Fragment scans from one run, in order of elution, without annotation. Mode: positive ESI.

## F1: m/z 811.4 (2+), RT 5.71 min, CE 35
{"msms": [[736.6, 999], [680.1, 707], [666.1, 235], [1164.4, 202], [722.7, 192], [788.1, 164], [737.4, 150], [1165.5, 141], [681.0, 116], [1221.5, 109], [1065.4, 81], [1222.5, 79], [793.0, 75], [1066.4, 62]]}

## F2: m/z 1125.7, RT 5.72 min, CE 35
{"msms": [[1067.6, 999], [1107.6, 253], [1066.7, 205], [996.5, 96], [1039.6, 49], [1107.0, 48], [1068.6, 46]]}

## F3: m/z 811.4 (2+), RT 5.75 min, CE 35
{"msms": [[680.0, 999], [737.0, 969], [736.2, 639], [722.6, 272], [1164.4, 247], [1165.5, 220], [680.9, 204], [666.5, 193], [788.5, 160], [665.8, 159], [1221.5, 135], [1065.4, 125], [1222.5, 113], [727.6, 93]]}

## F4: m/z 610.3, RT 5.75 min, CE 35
{"msms": [[448.2, 999], [397.2, 798], [449.3, 239], [398.2, 187], [577.2, 168], [195.1, 160], [436.1, 129], [365.2, 108], [578.3, 84], [368.2, 82], [236.2, 79], [366.2, 44]]}

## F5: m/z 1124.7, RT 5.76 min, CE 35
{"msms": [[1066.6, 999], [1065.7, 404], [1106.6, 245], [1105.7, 94], [1067.5, 81], [995.5, 78], [1038.6, 68]]}

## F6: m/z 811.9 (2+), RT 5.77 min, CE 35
{"msms": [[737.0, 999], [680.1, 424], [680.9, 419], [666.2, 195], [1165.4, 184], [737.9, 182], [788.6, 173], [1166.4, 160], [723.5, 135], [666.8, 105], [1222.4, 99], [1223.5, 97], [794.2, 85], [722.7, 82]]}

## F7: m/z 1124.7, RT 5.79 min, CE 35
{"msms": [[1066.6, 999], [1065.5, 338], [1106.6, 248], [1105.7, 89], [995.5, 87], [1038.6, 63], [1067.6, 51], [1096.5, 41]]}

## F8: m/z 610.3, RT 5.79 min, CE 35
{"msms": [[448.2, 999], [397.2, 786], [449.2, 219], [577.2, 176], [398.2, 170], [195.1, 154], [436.1, 128], [365.2, 102], [368.2, 93], [236.1, 73], [578.3, 59]]}

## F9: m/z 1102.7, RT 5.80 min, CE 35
{"msms": [[666.3, 999], [665.3, 828], [1084.5, 329], [1044.3, 245], [485.4, 176], [647.1, 167], [648.3, 165], [486.4, 161], [892.2, 137], [608.3, 122], [607.2, 95], [599.2, 89], [893.2, 79], [989.4, 65]]}

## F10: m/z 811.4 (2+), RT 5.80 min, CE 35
{"msms": [[736.7, 999], [680.5, 616], [666.0, 243], [722.7, 238], [679.7, 213], [737.4, 197], [1164.5, 176], [1165.4, 160], [1222.5, 124], [788.5, 115], [793.5, 104], [1066.4, 86], [1221.5, 84], [1166.5, 75]]}

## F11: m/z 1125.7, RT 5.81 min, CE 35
{"msms": [[1067.5, 999], [1107.6, 295], [1066.5, 191], [1068.6, 87], [1039.6, 68], [996.6, 60], [1097.5, 44]]}

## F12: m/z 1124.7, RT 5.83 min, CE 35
{"msms": [[1066.5, 999], [1065.5, 341], [1106.6, 253], [1105.6, 79], [1067.6, 74], [995.5, 71], [1038.5, 48]]}

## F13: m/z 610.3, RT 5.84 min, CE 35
{"msms": [[448.2, 999], [397.2, 786], [449.2, 265], [398.2, 210], [577.3, 169], [195.2, 159], [436.1, 129], [365.2, 117], [368.1, 91], [578.3, 79], [236.2, 79]]}

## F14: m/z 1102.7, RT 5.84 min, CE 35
{"msms": [[666.3, 999], [665.2, 617], [1084.5, 309], [1044.4, 304], [648.3, 208], [486.2, 173], [485.3, 143], [647.4, 142], [892.5, 81], [607.3, 76], [487.4, 65], [504.2, 65], [608.3, 63], [339.3, 53]]}

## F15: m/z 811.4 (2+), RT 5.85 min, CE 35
{"msms": [[736.6, 999], [680.1, 663], [1164.5, 194], [737.4, 177], [722.7, 175], [788.1, 171], [666.5, 160], [1165.4, 158], [680.9, 138], [1221.5, 115], [665.8, 99], [1222.5, 95], [1065.4, 87], [793.1, 69]]}

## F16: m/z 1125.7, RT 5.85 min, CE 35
{"msms": [[1067.5, 999], [1066.5, 260], [1107.6, 239], [1068.5, 84], [996.5, 66], [1039.6, 60], [1106.8, 47]]}

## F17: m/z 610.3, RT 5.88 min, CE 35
{"msms": [[448.2, 999], [397.2, 771], [449.2, 197], [398.2, 180], [577.2, 169], [195.1, 154], [436.1, 125], [365.2, 124], [368.3, 88], [236.2, 72], [578.3, 59]]}

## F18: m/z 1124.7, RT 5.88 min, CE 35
{"msms": [[1066.5, 999], [1065.5, 301], [1106.6, 232], [1105.7, 94], [995.5, 84], [1067.6, 78], [1038.5, 58], [1096.6, 42]]}

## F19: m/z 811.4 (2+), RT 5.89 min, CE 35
{"msms": [[680.0, 999], [737.0, 918], [736.3, 789], [722.6, 283], [1164.4, 251], [1165.4, 238], [666.5, 201], [788.5, 179], [680.9, 174], [665.8, 164], [1221.5, 146], [787.7, 140], [793.1, 120], [1065.4, 116]]}

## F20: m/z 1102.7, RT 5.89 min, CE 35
{"msms": [[666.3, 999], [665.2, 640], [1044.3, 332], [1084.6, 304], [486.2, 194], [647.2, 188], [648.2, 155], [892.3, 150], [485.3, 126], [893.3, 117], [339.1, 90], [607.1, 87], [487.1, 62], [608.5, 55]]}

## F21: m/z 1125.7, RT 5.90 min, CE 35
{"msms": [[1067.4, 999], [1107.5, 248], [996.6, 59], [1068.6, 57], [1039.5, 51]]}

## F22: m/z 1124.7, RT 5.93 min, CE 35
{"msms": [[1066.5, 999], [1065.5, 439], [1106.6, 277], [995.6, 97], [1105.5, 94], [1067.6, 66], [1038.6, 52], [994.6, 43]]}

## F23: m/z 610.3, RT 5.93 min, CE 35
{"msms": [[448.2, 999], [397.2, 791], [449.3, 221], [398.2, 194], [577.2, 169], [195.1, 135], [436.1, 125], [365.2, 118], [368.1, 88], [236.1, 69], [578.2, 68], [366.2, 51]]}

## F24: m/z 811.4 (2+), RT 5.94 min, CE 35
{"msms": [[736.5, 999], [680.0, 719], [666.1, 257], [1164.4, 240], [737.5, 171], [788.5, 168], [680.9, 160], [723.1, 145], [1221.4, 125], [1165.4, 121], [722.3, 108], [793.1, 106], [1065.4, 104], [1066.5, 80]]}

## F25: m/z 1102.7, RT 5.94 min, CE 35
{"msms": [[666.2, 999], [665.3, 718], [1084.5, 424], [1044.3, 343], [648.2, 246], [486.2, 185], [647.3, 164], [485.2, 131], [607.3, 87], [487.2, 83], [892.5, 75], [989.5, 75], [971.4, 72], [608.4, 72]]}

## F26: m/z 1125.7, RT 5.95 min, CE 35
{"msms": [[1067.6, 999], [1066.8, 351], [1107.6, 306], [996.5, 90], [1039.5, 73], [1068.6, 68]]}

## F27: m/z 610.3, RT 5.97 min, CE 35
{"msms": [[448.2, 999], [397.3, 812], [449.1, 234], [577.2, 185], [398.3, 173], [195.1, 158], [436.1, 125], [365.2, 115], [368.2, 94], [236.2, 77], [578.3, 66], [366.2, 52]]}

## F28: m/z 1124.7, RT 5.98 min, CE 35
{"msms": [[1066.6, 999], [1065.5, 337], [1106.6, 252], [1105.7, 118], [1067.6, 94], [995.5, 80], [1038.6, 61], [1096.6, 41]]}

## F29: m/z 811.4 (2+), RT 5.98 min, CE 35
{"msms": [[736.9, 999], [680.1, 864], [736.3, 441], [666.1, 261], [1165.5, 232], [681.0, 197], [723.0, 189], [1164.5, 175], [788.1, 174], [1222.4, 127], [1221.5, 105], [1065.3, 99], [722.3, 90], [666.9, 84]]}

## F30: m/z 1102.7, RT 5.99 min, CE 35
{"msms": [[666.3, 999], [665.2, 719], [1084.6, 397], [1044.2, 347], [648.3, 304], [647.2, 173], [486.2, 172], [485.4, 148], [608.3, 140], [1084.0, 126], [339.2, 119], [893.3, 109], [504.2, 93], [487.3, 89]]}

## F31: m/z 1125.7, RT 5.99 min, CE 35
{"msms": [[1067.6, 999], [1107.6, 256], [1066.7, 157], [1068.6, 104], [1039.5, 65], [996.5, 62]]}

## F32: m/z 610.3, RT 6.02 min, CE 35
{"msms": [[448.2, 999], [397.2, 828], [449.2, 229], [577.2, 178], [398.3, 167], [436.1, 161], [195.1, 155], [365.2, 108], [368.2, 93], [578.2, 74], [236.3, 63], [366.2, 42]]}

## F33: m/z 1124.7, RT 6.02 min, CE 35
{"msms": [[1066.6, 999], [1065.5, 265], [1106.6, 255], [995.5, 77], [1067.5, 75], [1105.5, 57], [1038.6, 51], [1096.6, 45]]}

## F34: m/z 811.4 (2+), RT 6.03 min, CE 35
{"msms": [[736.5, 999], [680.4, 377], [679.7, 310], [666.1, 193], [1164.5, 167], [722.6, 159], [1165.5, 145], [737.5, 145], [787.8, 90], [1065.3, 87], [793.2, 81], [1221.5, 81], [1222.5, 79], [788.5, 78]]}

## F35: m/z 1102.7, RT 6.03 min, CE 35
{"msms": [[666.3, 999], [665.2, 607], [1084.5, 559], [1044.5, 286], [648.4, 217], [647.2, 202], [486.2, 166], [1043.9, 165], [485.2, 101], [607.2, 99], [608.2, 87], [893.3, 84], [892.6, 80], [989.1, 67]]}

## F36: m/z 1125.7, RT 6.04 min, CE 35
{"msms": [[1067.6, 999], [1066.8, 373], [1107.6, 285], [1068.6, 92], [996.5, 79], [1039.5, 64], [1106.7, 44]]}

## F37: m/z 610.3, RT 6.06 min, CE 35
{"msms": [[448.2, 999], [397.2, 800], [449.2, 201], [398.2, 190], [577.2, 176], [195.1, 160], [436.1, 134], [365.2, 121], [368.2, 97], [236.2, 83], [578.3, 61], [366.3, 47]]}

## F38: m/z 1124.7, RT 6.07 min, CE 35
{"msms": [[1066.5, 999], [1065.5, 278], [1106.6, 216], [1105.8, 74], [995.6, 73], [1067.5, 64], [1038.5, 48]]}

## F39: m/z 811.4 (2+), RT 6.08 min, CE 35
{"msms": [[736.6, 999], [680.5, 479], [679.7, 352], [666.1, 247], [1164.5, 214], [722.6, 175], [737.4, 169], [1165.5, 145], [788.5, 112], [1065.4, 103], [1221.5, 101], [1222.5, 89], [787.8, 79], [666.9, 56]]}

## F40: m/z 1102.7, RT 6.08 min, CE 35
{"msms": [[666.2, 999], [665.2, 770], [1084.6, 305], [1044.4, 277], [647.3, 239], [648.2, 213], [608.3, 176], [486.3, 163], [607.3, 126], [892.1, 124], [339.3, 94], [487.2, 91], [485.3, 84], [860.3, 81]]}

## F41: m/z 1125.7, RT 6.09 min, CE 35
{"msms": [[1067.6, 999], [1066.7, 440], [1107.6, 317], [1066.0, 105], [996.5, 99], [1068.5, 87], [1106.8, 63], [1039.6, 58]]}

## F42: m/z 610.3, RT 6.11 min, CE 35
{"msms": [[448.2, 999], [397.2, 794], [449.1, 273], [398.2, 219], [195.1, 142], [436.1, 137], [577.2, 132], [365.2, 119], [368.2, 85], [578.2, 81], [236.3, 68], [592.2, 42]]}

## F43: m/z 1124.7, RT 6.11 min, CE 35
{"msms": [[1066.5, 999], [1065.5, 801], [1106.6, 261], [1105.6, 194], [995.6, 83], [994.6, 73], [1038.6, 69], [1067.6, 58], [1037.6, 45], [864.5, 41]]}

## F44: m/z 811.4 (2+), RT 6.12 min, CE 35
{"msms": [[736.5, 999], [680.1, 679], [666.1, 237], [737.4, 226], [1164.5, 201], [1165.5, 170], [722.6, 169], [788.1, 162], [681.0, 120], [1221.5, 112], [1222.5, 95], [1065.3, 81], [793.6, 75], [1066.4, 59]]}

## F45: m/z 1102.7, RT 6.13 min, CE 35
{"msms": [[666.2, 999], [665.2, 612], [1044.3, 280], [1084.5, 267], [486.2, 176], [648.3, 174], [647.3, 139], [485.2, 131], [608.3, 110], [892.3, 75], [504.3, 73], [607.3, 69], [893.4, 65], [633.3, 56]]}

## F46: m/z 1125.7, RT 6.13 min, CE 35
{"msms": [[1067.5, 999], [1107.5, 274], [1066.6, 169], [996.5, 77], [1068.5, 74], [1039.6, 49], [1097.5, 48], [865.3, 41]]}

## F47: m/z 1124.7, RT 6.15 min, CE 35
{"msms": [[1066.5, 999], [1106.4, 269], [1096.5, 106], [1038.5, 79], [1097.5, 63], [1067.5, 58], [825.3, 56]]}

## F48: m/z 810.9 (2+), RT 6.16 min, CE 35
{"msms": [[680.0, 999], [736.2, 818], [736.9, 741], [1164.5, 358], [722.5, 246], [788.0, 225], [665.8, 220], [666.5, 193], [1221.5, 190], [1165.5, 184], [1065.4, 172], [1222.5, 142], [727.6, 126], [1066.4, 118]]}

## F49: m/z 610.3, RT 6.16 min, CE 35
{"msms": [[397.2, 999], [448.2, 982], [398.2, 256], [577.2, 235], [449.1, 230], [195.1, 166], [365.2, 146], [436.1, 143], [236.1, 113], [368.1, 108], [578.3, 102], [366.2, 56]]}

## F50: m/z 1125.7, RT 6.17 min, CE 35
{"msms": [[697.0, 999], [1107.7, 609], [1067.8, 411], [839.7, 320], [878.6, 218]]}

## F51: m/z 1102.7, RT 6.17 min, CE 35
{"msms": [[666.3, 999], [665.2, 639], [486.1, 308], [648.3, 293], [485.4, 180], [893.1, 160], [1044.2, 152], [1084.1, 151], [1043.1, 137], [608.2, 112], [1084.7, 107], [357.5, 101], [607.3, 98], [339.2, 90]]}

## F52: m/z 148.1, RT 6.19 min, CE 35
{"msms": [[130.1, 999], [102.1, 198]]}

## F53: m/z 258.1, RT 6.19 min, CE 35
{"msms": [[104.2, 999]]}

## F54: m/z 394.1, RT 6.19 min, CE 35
{"msms": [[247.1, 999], [148.2, 250], [173.1, 62]]}

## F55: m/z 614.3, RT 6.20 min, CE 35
{"msms": [[463.5, 999], [525.7, 926], [398.3, 843], [516.5, 827], [484.2, 787], [188.3, 715], [399.3, 662], [437.7, 658], [287.3, 592], [435.8, 588], [467.0, 416], [433.0, 383], [482.0, 383], [400.4, 366]]}

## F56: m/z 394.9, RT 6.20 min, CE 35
{"msms": [[247.1, 999], [148.2, 358], [173.0, 44]]}

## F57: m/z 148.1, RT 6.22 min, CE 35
{"msms": [[130.1, 999], [102.2, 204]]}

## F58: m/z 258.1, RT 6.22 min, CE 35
{"msms": [[104.2, 999]]}

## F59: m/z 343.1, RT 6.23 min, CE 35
{"msms": [[324.9, 999], [181.0, 109], [314.7, 80], [328.2, 49], [144.8, 42], [289.2, 40]]}

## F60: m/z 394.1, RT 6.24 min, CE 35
{"msms": [[247.1, 999], [148.2, 271], [172.9, 79]]}

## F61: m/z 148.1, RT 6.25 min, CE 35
{"msms": [[130.1, 999], [102.2, 204]]}

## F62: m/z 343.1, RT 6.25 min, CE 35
{"msms": [[325.0, 999], [315.2, 108], [162.9, 84], [109.1, 69], [325.9, 64], [327.9, 46]]}

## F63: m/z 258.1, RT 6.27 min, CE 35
{"msms": [[104.2, 999]]}

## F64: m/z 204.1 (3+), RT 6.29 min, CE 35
{"msms": [[168.2, 999], [186.0, 732], [114.2, 621], [126.1, 556], [156.2, 361], [138.1, 229], [96.1, 174], [144.1, 108], [162.2, 98], [150.1, 85], [97.1, 58], [84.2, 43]]}

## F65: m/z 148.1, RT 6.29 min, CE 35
{"msms": [[130.1, 999], [102.2, 206]]}

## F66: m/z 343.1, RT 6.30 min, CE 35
{"msms": [[325.0, 999], [326.1, 419], [315.1, 147], [239.2, 103], [162.8, 102], [334.8, 88], [253.1, 70], [328.2, 65], [289.9, 63], [277.7, 52], [285.2, 43], [298.1, 43]]}

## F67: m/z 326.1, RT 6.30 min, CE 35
{"msms": [[290.0, 999], [269.1, 686], [282.0, 314], [271.9, 301], [268.2, 172], [289.3, 134], [254.0, 128], [259.9, 115], [270.2, 80], [163.1, 78], [308.1, 69], [146.1, 55], [145.0, 47], [288.3, 47]]}

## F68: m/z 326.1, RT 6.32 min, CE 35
{"msms": [[289.9, 999], [269.1, 927], [272.0, 365], [282.1, 273], [268.2, 257], [270.1, 147], [289.2, 129], [308.2, 124], [259.7, 119], [254.1, 100], [163.9, 90], [162.8, 84], [145.1, 68], [128.2, 61]]}

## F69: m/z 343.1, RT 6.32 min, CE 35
{"msms": [[324.8, 999], [325.8, 641], [289.8, 202], [288.7, 202], [258.5, 131], [315.0, 81], [328.0, 78], [297.0, 41]]}

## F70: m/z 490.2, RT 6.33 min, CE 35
{"msms": [[148.2, 999]]}

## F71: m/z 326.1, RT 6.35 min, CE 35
{"msms": [[269.2, 999], [289.8, 552], [268.2, 257], [282.0, 222], [272.1, 190], [288.8, 162], [253.9, 79], [162.9, 73], [270.2, 72], [271.5, 60], [164.1, 44], [259.3, 43]]}

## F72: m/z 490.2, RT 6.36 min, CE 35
{"msms": [[148.1, 999], [310.1, 45]]}

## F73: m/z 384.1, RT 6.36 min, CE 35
{"msms": [[324.8, 999], [289.0, 124], [288.3, 56], [204.1, 43]]}

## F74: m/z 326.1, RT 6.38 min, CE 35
{"msms": [[269.2, 999], [268.2, 274], [289.9, 117], [282.0, 109], [270.1, 66], [288.7, 52]]}

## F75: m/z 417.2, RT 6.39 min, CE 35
{"msms": [[255.1, 999], [163.0, 455], [324.4, 209], [254.4, 209], [325.2, 56]]}

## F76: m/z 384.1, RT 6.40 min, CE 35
{"msms": [[325.1, 999], [324.5, 218], [288.8, 82], [271.3, 53], [252.9, 44]]}

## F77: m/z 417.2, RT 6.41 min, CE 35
{"msms": [[255.0, 999], [163.0, 181], [324.8, 51]]}

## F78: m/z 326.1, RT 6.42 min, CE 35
{"msms": [[269.2, 999], [289.9, 933], [271.9, 305], [268.2, 245], [282.1, 174], [289.0, 164], [253.9, 101], [260.1, 89], [270.2, 83], [164.1, 82], [308.1, 76], [259.3, 68], [163.0, 65], [128.1, 50]]}

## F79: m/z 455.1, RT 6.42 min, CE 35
{"msms": [[293.1, 999], [437.1, 312], [374.9, 208], [247.4, 192], [130.1, 175], [276.4, 160], [436.4, 160], [324.7, 131], [258.9, 125], [177.1, 98], [367.6, 92], [290.2, 87], [279.3, 72], [273.1, 68]]}

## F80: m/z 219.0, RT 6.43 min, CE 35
{"msms": [[201.2, 999], [132.1, 635], [203.2, 591], [200.1, 553], [177.1, 330], [191.2, 328], [175.0, 240], [134.4, 233], [189.9, 197], [147.2, 196], [130.0, 173], [159.2, 171], [173.2, 139], [129.2, 113]]}

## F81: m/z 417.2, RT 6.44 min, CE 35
{"msms": [[254.9, 999], [163.0, 273], [324.9, 108], [145.0, 69], [127.1, 63]]}

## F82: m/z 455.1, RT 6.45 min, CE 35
{"msms": [[293.1, 999], [241.2, 252], [333.2, 128], [253.3, 89], [323.0, 47]]}

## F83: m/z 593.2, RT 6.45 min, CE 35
{"msms": [[177.1, 999], [255.0, 713], [416.5, 240], [417.1, 163]]}

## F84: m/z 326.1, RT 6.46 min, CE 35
{"msms": [[269.2, 999], [290.0, 749], [282.1, 297], [272.0, 283], [268.1, 218], [270.3, 215], [289.2, 204], [254.1, 129], [163.0, 83], [128.1, 83], [164.1, 73], [259.3, 63], [260.1, 54], [146.1, 52]]}

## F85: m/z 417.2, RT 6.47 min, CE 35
{"msms": [[255.0, 999], [312.9, 145], [300.0, 144], [326.7, 129], [163.1, 129], [399.4, 112], [325.2, 104], [370.9, 81], [145.1, 78], [398.0, 52]]}

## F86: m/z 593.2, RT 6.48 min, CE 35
{"msms": [[177.2, 999], [254.9, 527], [416.9, 400], [381.2, 177], [324.9, 115], [313.6, 57]]}

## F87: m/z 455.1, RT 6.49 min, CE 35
{"msms": [[293.2, 999], [334.4, 391], [438.2, 319], [373.3, 280], [337.2, 243], [324.1, 230], [440.0, 203]]}

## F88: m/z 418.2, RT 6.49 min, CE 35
{"msms": [[381.9, 999], [285.8, 535], [289.3, 416], [357.2, 382], [339.1, 258]]}

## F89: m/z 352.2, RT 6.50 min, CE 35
{"msms": [[235.1, 999], [118.2, 54]]}

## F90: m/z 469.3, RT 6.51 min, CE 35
{"msms": [[351.9, 999], [235.2, 645], [351.3, 148]]}

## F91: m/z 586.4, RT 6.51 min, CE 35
{"msms": [[469.1, 999], [351.9, 616], [235.2, 611], [211.3, 309]]}

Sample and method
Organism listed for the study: Spinacia oleracea
MS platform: LTQ-FT (Thermo Fisher Scientific)
Run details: treatment: UV cut film; organism: Spinacia oleracea; tissue: leaf
